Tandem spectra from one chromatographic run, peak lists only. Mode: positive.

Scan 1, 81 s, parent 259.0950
#mz  I
84.082  3
105.034  9
109.023  3
127.040  4
131.057  3
158.039  3
161.042  6
171.081  6
177.053  4
177.127  3
186.099  3
187.033  3
189.058  7
193.054  5
201.051  6
202.054  2
205.050  8
206.048  3
207.015  3
212.053  5
214.041  2
217.046  3
222.116  4
226.063  4
227.019  3
228.243  4
229.057  14
231.102  3
234.947  3
236.938  4
243.096  7
244.065  4
247.044  3
252.942  3
256.057  4
259.097  100

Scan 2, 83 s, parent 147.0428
#mz  I
91.056  12
119.048  32
120.053  3
147.042  100

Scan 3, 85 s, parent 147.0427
#mz  I
101.081  9
105.042  7
110.905  5
119.048  16
120.021  7
123.021  5
134.935  5
147.041  100

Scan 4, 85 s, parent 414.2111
#mz  I
105.012  4
112.076  9
119.045  4
121.023  4
121.063  9
129.088  5
130.084  17
136.061  28
140.957  5
145.047  17
147.040  9
149.058  11
152.107  10
162.021  6
163.110  6
174.074  37
175.082  8
177.036  7
177.056  19
187.060  9
201.109  6
205.120  5
216.108  4
218.053  5
252.124  5
270.015  4
286.085  5
308.233  6
391.059  5
396.199  8
397.213  6
398.149  4
412.093  23
412.147  24
412.200  8
414.209  100

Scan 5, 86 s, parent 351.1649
#mz  I
85.027  6
105.025  6
121.061  5
130.098  6
137.054  6
141.132  6
145.028  14
145.051  8
146.034  8
151.107  11
156.040  5
158.090  11
158.926  6
175.052  8
175.117  12
177.053  50
178.056  6
179.035  6
185.185  7
190.086  58
191.087  6
199.071  5
219.060  6
246.074  6
249.077  5
250.067  8
253.085  6
271.106  14
272.103  9
288.128  6
290.093  7
295.063  6
317.111  11
335.124  8
349.068  6
351.167  100

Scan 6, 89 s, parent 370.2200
#mz  I
85.027  6
105.018  8
107.049  4
127.035  5
130.085  100
131.090  6
135.067  4
145.042  10
151.035  4
151.114  3
161.058  4
163.072  4
166.046  4
167.073  9
167.147  4
168.084  5
171.097  3
175.152  4
177.054  32
187.165  4
205.166  3
208.064  4
208.098  19
209.093  5
209.161  4
231.045  16
244.101  4
287.109  4
308.218  6
327.130  4
327.159  4
340.129  4
352.210  6
353.330  4
368.119  4
370.219  55

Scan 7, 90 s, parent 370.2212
#mz  I
85.028  7
97.063  3
105.016  7
105.035  6
116.072  3
117.032  10
127.038  6
128.066  3
130.085  16
134.036  4
145.026  25
147.043  10
149.058  6
151.038  3
161.133  3
163.147  4
171.136  5
172.142  3
177.053  100
177.117  3
178.056  15
179.001  3
221.746  3
229.035  3
230.977  3
257.032  3
267.004  5
285.009  5
287.044  3
309.019  3
315.100  3
327.154  6
329.117  4
368.130  4
368.160  3
370.223  9

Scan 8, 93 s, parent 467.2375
#mz  I
83.048  1
85.025  1
107.085  1
127.035  2
145.029  2
145.049  1
160.074  12
161.055  1
161.079  3
163.038  11
177.053  6
178.084  2
187.114  1
191.074  1
202.087  1
205.133  2
220.096  1
227.089  1
254.052  1
257.145  1
259.097  1
309.117  1
325.092  6
333.122  1
339.051  1
381.187  1
419.075  1
422.190  1
425.031  1
443.053  2
451.139  1
452.198  1
465.125  1
465.175  1
465.229  4
467.237  100

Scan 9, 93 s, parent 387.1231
#mz  I
83.047  3
85.028  3
91.051  4
95.083  4
101.021  3
105.034  5
111.080  3
115.073  3
117.032  4
125.096  4
143.118  3
144.100  9
145.027  25
145.053  2
149.060  3
153.012  3
155.031  4
159.114  3
173.091  2
177.054  100
178.056  12
189.128  4
207.110  3
207.135  5
228.141  3
229.076  3
240.100  2
260.988  3
304.070  3
318.131  2
343.137  20
356.120  4
371.102  3
385.160  7
385.239  3
387.124  78

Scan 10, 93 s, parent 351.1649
#mz  I
85.063  15
91.049  6
97.062  10
105.032  6
109.029  6
127.043  5
145.026  30
151.114  10
153.125  24
154.048  5
161.094  6
171.095  5
171.134  19
175.070  5
175.119  26
177.051  66
204.069  6
213.102  6
214.007  6
229.076  6
229.096  8
239.037  9
245.090  5
258.081  6
273.063  5
275.059  5
287.099  14
292.184  6
297.081  6
315.103  10
316.113  6
333.101  16
334.116  8
349.087  12
349.138  11
351.163  100

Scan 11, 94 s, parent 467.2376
#mz  I
81.072  6
105.034  6
137.094  6
138.093  6
139.112  5
151.112  5
156.974  5
160.076  15
162.051  6
163.036  27
166.085  22
167.090  7
170.130  7
175.117  6
177.051  5
186.069  6
200.107  6
202.082  6
234.104  5
249.145  7
288.045  8
289.154  7
291.144  5
307.017  6
311.049  7
325.094  5
342.972  5
395.138  8
404.186  7
406.059  5
411.215  5
449.182  8
461.052  8
465.138  12
465.217  16
467.237  100

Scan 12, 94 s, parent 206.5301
#mz  I
105.010  8
105.033  100
106.033  13
122.953  10
143.997  16
145.085  9
149.052  9
150.994  9
161.006  16
162.131  12
175.010  7
177.006  9
177.057  5
178.058  6
187.077  14
188.065  7
194.021  11
195.032  11
196.066  12

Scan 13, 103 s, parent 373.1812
#mz  I
84.043  4
84.078  3
95.047  3
99.080  4
107.048  5
113.096  6
117.033  4
119.046  4
124.076  4
133.099  13
136.077  4
159.083  3
175.037  5
177.052  17
187.071  4
193.122  5
198.087  4
210.107  3
211.167  5
239.068  3
243.262  3
268.132  4
270.948  4
271.082  5
293.094  5
295.271  5
297.113  3
327.157  9
334.064  4
346.874  3
347.428  3
351.052  6
353.099  3
359.072  3
371.163  20
373.182  100

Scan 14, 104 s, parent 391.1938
#mz  I
86.093  11
107.049  13
121.062  13
127.037  12
129.065  11
131.083  35
133.100  91
137.059  9
139.076  8
147.114  10
157.100  19
162.058  9
167.105  9
175.108  23
175.147  9
177.054  10
181.067  9
181.121  23
191.039  10
191.142  9
193.123  100
194.125  16
195.140  16
209.150  13
211.130  80
211.169  11
215.070  9
228.160  8
239.086  8
274.110  8
303.102  36
305.115  11
345.111  15
349.127  8
389.140  66
391.190  8

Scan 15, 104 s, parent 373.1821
#mz  I
100.076  4
107.043  8
121.062  7
123.118  4
127.039  5
138.092  4
145.022  5
148.049  5
153.087  6
166.085  4
173.134  4
177.053  8
190.090  4
193.120  5
193.160  8
195.128  7
203.144  4
213.041  9
217.158  4
219.017  5
231.049  4
269.047  5
291.069  4
293.078  5
295.081  7
305.070  6
308.042  5
309.025  4
321.084  5
328.185  5
333.070  4
351.046  5
364.115  4
371.102  8
371.164  20
373.181  100

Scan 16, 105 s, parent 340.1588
#mz  I
81.032  2
99.042  5
127.037  13
127.118  3
130.071  2
134.057  3
145.048  15
146.030  3
154.046  2
154.085  4
161.012  3
163.115  3
176.048  4
176.070  100
177.002  2
177.070  14
178.968  2
189.085  2
191.016  2
201.043  2
231.049  6
246.108  2
249.059  12
266.094  3
267.118  2
280.142  3
284.986  2
285.011  2
298.095  3
300.095  3
308.085  3
320.138  2
323.078  2
323.158  3
327.078  2
338.110  11

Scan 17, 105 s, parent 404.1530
#mz  I
85.028  29
105.020  32
112.073  56
121.064  30
127.037  39
137.043  20
140.047  15
140.071  27
145.000  17
145.049  32
151.146  15
156.083  16
163.113  17
165.050  16
177.054  100
178.055  35
179.061  29
181.087  36
205.119  19
209.151  19
219.016  20
222.766  19
223.131  21
225.146  27
228.102  37
231.047  37
242.064  15
242.208  18
246.116  18
247.113  18
249.060  21
284.110  47
316.150  18
402.093  24
402.178  16
404.155  37

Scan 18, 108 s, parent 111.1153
#mz  I
82.052  10
85.937  15
87.003  100
95.968  24
96.009  78
96.113  13
99.011  15
103.040  10
105.013  19
111.116  84

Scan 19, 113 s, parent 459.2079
#mz  I
145.027  4
145.064  4
149.063  5
151.043  4
152.070  12
157.037  3
162.055  8
169.095  31
170.081  5
173.069  5
177.052  13
193.046  6
195.066  4
208.051  4
209.050  4
209.096  4
221.080  4
259.155  4
272.103  8
273.113  4
287.037  5
289.051  6
325.014  4
328.089  5
353.156  4
359.205  5
369.069  3
371.133  4
395.179  4
413.183  7
413.904  3
441.182  4
443.187  5
457.169  65
457.234  9
459.211  100

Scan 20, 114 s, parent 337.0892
#mz  I
97.066  4
105.049  4
137.061  5
139.044  5
143.965  4
145.025  4
156.079  4
158.996  5
161.099  4
163.037  5
181.056  5
181.086  5
188.987  4
192.024  5
199.098  4
201.006  7
210.012  4
211.018  4
215.118  5
220.059  5
230.029  4
243.003  9
251.061  6
254.080  5
258.016  4
261.076  5
269.039  7
284.189  4
313.185  4
315.099  15
318.146  5
318.199  4
320.103  4
329.036  5
335.102  4
337.093  100

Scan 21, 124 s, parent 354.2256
#mz  I
105.017  3
109.065  3
110.071  4
130.030  6
130.053  6
130.086  100
131.003  4
131.089  5
145.044  4
146.049  4
151.072  4
177.083  7
178.078  4
180.012  3
185.987  3
189.120  4
201.185  5
202.015  3
203.057  3
203.120  3
222.060  3
231.057  5
248.961  3
249.065  5
265.080  4
271.117  3
277.093  4
296.044  5
297.094  5
303.045  14
307.085  5
317.112  6
319.095  3
332.044  4
349.067  3
354.224  84

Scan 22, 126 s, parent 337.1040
#mz  I
109.101  7
145.043  6
152.071  5
155.037  11
157.126  7
158.069  6
162.051  10
177.058  8
191.070  6
194.017  7
207.059  8
213.014  6
214.053  6
218.071  5
226.974  5
229.055  6
229.142  7
246.021  5
249.041  8
253.115  6
260.130  6
261.017  8
261.058  6
262.065  12
267.048  5
285.086  6
289.035  6
291.080  8
294.921  15
311.902  8
316.053  6
319.095  6
320.096  5
325.096  6
325.133  7
337.101  100

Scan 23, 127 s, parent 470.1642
#mz  I
81.070  4
116.989  2
117.032  2
127.040  8
145.028  7
145.046  4
146.028  3
149.069  2
151.111  2
167.069  3
177.054  42
178.054  6
201.094  3
207.066  4
207.135  3
208.147  3
220.048  3
222.111  100
223.053  4
223.114  21
225.148  4
288.042  3
293.034  2
302.058  2
311.151  2
352.080  2
369.135  3
377.150  2
427.087  3
428.160  2
428.193  3
467.154  2
468.158  3
468.198  3
468.228  2
470.164  34

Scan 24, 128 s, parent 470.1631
#mz  I
117.034  4
127.038  10
140.045  5
143.083  4
145.028  15
147.090  4
159.025  5
159.085  4
161.135  4
174.097  4
177.054  46
204.063  3
207.025  4
207.136  14
215.127  3
222.112  100
223.115  10
233.056  3
234.193  3
271.126  5
281.078  3
285.121  4
287.223  4
294.101  5
320.056  3
323.154  3
325.108  4
385.147  3
423.149  3
430.181  4
449.098  3
453.203  3
461.160  4
467.156  6
468.226  6
470.166  25

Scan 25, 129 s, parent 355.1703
#mz  I
85.027  6
91.054  17
95.049  6
105.017  7
130.086  6
137.058  7
145.023  7
156.053  7
161.001  6
167.068  7
172.029  7
174.044  7
177.041  8
183.078  8
189.005  7
191.023  8
201.016  7
211.142  7
215.050  9
228.069  6
231.051  9
234.018  14
242.105  7
249.058  9
254.069  8
263.070  7
268.953  8
291.055  9
309.136  8
317.075  12
326.105  7
335.140  13
336.047  7
336.085  8
353.219  7
355.170  100

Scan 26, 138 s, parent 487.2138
#mz  I
97.026  5
120.058  4
121.101  5
124.079  6
127.037  6
131.087  4
145.048  5
149.095  5
158.082  6
174.092  4
177.057  3
179.103  6
189.030  4
191.082  7
203.181  6
227.098  4
239.124  20
251.113  4
259.108  4
263.071  5
273.150  4
283.056  5
291.159  8
307.126  5
311.129  4
366.087  5
369.861  4
390.073  4
396.176  4
397.099  9
417.022  4
424.137  5
484.101  4
485.135  7
485.208  5
487.215  100

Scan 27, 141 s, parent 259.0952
#mz  I
99.043  5
106.034  4
117.057  6
119.089  5
121.098  4
126.970  5
137.100  5
151.026  4
151.987  6
177.007  11
177.053  4
178.053  4
178.072  4
179.063  4
188.042  4
189.060  5
194.995  5
202.088  5
202.986  4
203.076  5
205.045  23
213.013  5
217.047  14
217.926  6
223.076  6
228.019  4
229.048  19
231.028  5
231.108  4
234.954  7
237.030  12
237.105  6
243.090  4
244.044  4
252.923  7
259.093  100

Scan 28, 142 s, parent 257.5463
#mz  I
98.014  51
98.973  97
116.982  42
127.004  36
128.984  36
137.023  51
153.016  42
161.061  34
162.036  36
162.984  40
171.023  42
184.072  46
190.029  54
191.023  36
202.989  96
203.041  100
205.045  58
207.024  39
207.139  60
208.984  51
209.031  39
212.999  43
227.029  48
227.069  72
227.098  34
227.993  43
228.979  55
229.042  85
229.100  42
233.026  37
238.193  46
243.017  43
252.957  48
254.033  73
255.042  69
255.076  93

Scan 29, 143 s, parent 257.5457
#mz  I
105.068  35
109.103  33
124.988  40
144.052  33
145.028  30
145.053  26
153.051  24
155.071  35
161.052  33
165.058  27
165.124  23
168.986  28
169.006  36
178.060  63
191.029  26
205.038  28
205.067  45
208.051  27
209.156  27
211.074  44
213.054  24
217.048  30
225.030  27
227.053  38
229.047  100
229.073  35
234.936  53
235.999  33
237.077  29
238.099  30
239.150  53
241.095  27
243.102  24
245.104  31
246.037  30
252.946  36

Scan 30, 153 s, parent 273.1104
#mz  I
98.973  12
123.117  18
134.032  14
146.996  14
149.059  23
151.075  32
151.111  11
152.058  17
153.068  15
154.956  12
155.037  15
160.971  16
169.064  24
177.049  28
181.060  15
196.089  14
197.092  16
201.061  13
202.087  18
203.026  15
208.999  19
210.046  12
215.025  15
224.027  13
225.034  14
230.044  21
242.028  14
243.096  19
248.099  16
253.107  19
260.040  25
268.729  23
269.002  14
269.049  100
271.036  13
273.109  100

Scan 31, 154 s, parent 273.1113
#mz  I
115.052  8
118.989  8
122.061  9
138.050  9
143.105  9
149.058  7
154.963  7
161.060  7
165.015  8
171.002  8
172.077  16
174.011  9
186.007  9
195.033  18
202.085  30
210.054  8
220.114  14
226.063  7
229.049  10
241.091  10
249.095  8
249.126  14
251.032  7
252.090  7
256.138  8
259.098  7
260.046  13
260.073  7
262.072  9
263.096  11
264.099  9
265.715  11
266.037  8
269.051  100
271.135  15
273.110  25

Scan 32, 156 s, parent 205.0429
#mz  I
81.065  15
94.061  12
98.972  10
105.068  41
111.040  46
123.106  8
140.981  11
144.939  16
145.122  5
148.114  5
158.996  10
160.120  11
160.973  9
161.028  11
163.075  9
167.082  10
171.048  35
173.011  16
174.986  13
175.035  9
176.995  12
177.040  10
179.030  14
183.056  11
185.049  14
187.100  19
192.056  14
194.057  9
197.021  19
200.060  9
205.045  100

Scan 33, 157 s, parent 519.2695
#mz  I
85.027  10
93.069  11
121.100  10
137.096  13
148.077  11
149.093  22
151.040  9
160.075  43
191.117  24
199.151  14
207.059  10
225.097  10
271.066  12
273.197  11
281.101  10
283.059  48
284.069  29
285.069  11
295.056  20
297.075  11
313.071  77
314.074  10
337.236  10
343.083  14
369.125  10
376.087  10
379.081  12
415.110  10
420.114  10
475.124  11
501.116  10
507.493  10
516.199  10
517.212  10
517.269  11
519.271  100

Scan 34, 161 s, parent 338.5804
#mz  I
83.073  11
85.028  10
107.076  13
126.968  11
128.049  11
146.033  12
147.059  9
153.017  13
165.005  12
169.089  10
169.119  12
177.001  11
203.036  13
207.036  26
207.065  11
215.009  10
234.993  9
245.033  9
249.036  14
254.196  13
259.081  11
271.060  100
272.062  13
274.007  11
279.136  10
281.063  11
283.067  17
296.071  12
299.138  10
301.008  15
303.083  10
309.121  12
318.082  29
327.058  11
327.069  14
337.020  10

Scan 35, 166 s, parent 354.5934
#mz  I
101.056  10
129.051  19
153.016  33
161.013  9
167.021  9
169.042  11
171.026  19
177.054  67
195.034  10
200.049  9
201.005  12
203.024  9
216.981  12
217.985  9
227.172  9
237.027  38
248.054  11
257.984  10
258.046  10
259.051  10
261.054  11
267.766  14
301.072  11
303.058  11
303.088  54
304.085  15
306.033  9
324.066  11
325.078  71
325.315  11
327.016  9
334.072  33
336.735  12
342.837  9
343.084  100
344.087  16

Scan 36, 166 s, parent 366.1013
#mz  I
83.050  3
85.027  4
98.976  5
129.055  5
131.001  3
153.016  32
161.012  3
177.004  4
177.054  19
179.024  3
185.012  5
201.006  5
203.022  9
219.017  12
237.026  10
250.041  3
251.021  5
259.049  4
261.052  4
287.036  3
301.070  6
303.085  52
304.091  7
309.000  3
325.075  38
326.082  7
327.075  4
333.073  4
334.081  59
335.082  6
343.086  100
344.094  5
345.081  3
346.090  5
355.099  4
359.046  6

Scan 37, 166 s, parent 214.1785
#mz  I
81.068  9
113.095  10
120.089  11
139.109  10
141.086  5
143.990  8
153.090  6
161.095  7
161.128  11
162.132  9
167.017  7
195.099  9
196.165  16
214.176  100

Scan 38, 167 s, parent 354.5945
#mz  I
95.084  8
97.027  7
98.975  7
118.990  8
124.991  8
143.003  15
149.028  12
153.017  14
157.159  8
158.994  10
177.055  21
178.061  18
184.992  9
189.014  8
200.983  7
203.006  9
203.999  9
209.116  8
211.035  7
219.016  19
223.051  9
233.013  9
237.027  17
260.036  9
301.070  13
303.091  78
325.075  51
325.710  9
326.015  12
326.079  9
334.078  23
334.286  8
334.670  8
335.083  11
341.033  7
343.084  100

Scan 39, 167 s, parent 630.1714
#mz  I
85.028  9
129.053  6
147.066  6
153.017  19
154.022  3
177.053  15
179.034  3
195.028  5
219.023  4
301.069  5
303.085  100
304.089  15
316.075  2
325.076  2
326.007  3
331.063  5
331.100  4
341.032  4
345.098  3
359.043  7
377.054  14
378.057  2
395.066  8
413.122  3
419.062  3
431.133  5
449.144  19
450.149  5
465.139  15
466.141  3
476.116  21
477.117  4
503.088  4
611.196  12
612.201  4
630.172  51

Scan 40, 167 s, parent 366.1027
#mz  I
85.027  4
87.044  2
112.991  4
119.050  2
153.017  30
154.023  4
158.994  3
175.037  7
177.006  3
177.054  22
178.054  4
185.012  4
195.025  3
201.005  11
203.021  10
207.063  19
219.018  6
237.028  10
252.047  3
259.042  3
261.053  4
275.042  3
287.037  2
301.075  4
303.087  35
304.092  6
325.076  67
325.312  3
333.067  3
334.080  77
336.074  3
341.033  4
343.086  100
344.086  9
345.081  2
359.036  3

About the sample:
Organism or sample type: Citrus sinensis
Instrument: maXis 4G
Preparation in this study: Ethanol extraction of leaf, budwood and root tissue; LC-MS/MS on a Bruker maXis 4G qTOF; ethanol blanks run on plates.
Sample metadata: disease rating: 3; extract: ethanol; material: Budwood; setting: orchard grove; genotype: rootstock Cleopatra Mandarin; strain: Temple scion
Study: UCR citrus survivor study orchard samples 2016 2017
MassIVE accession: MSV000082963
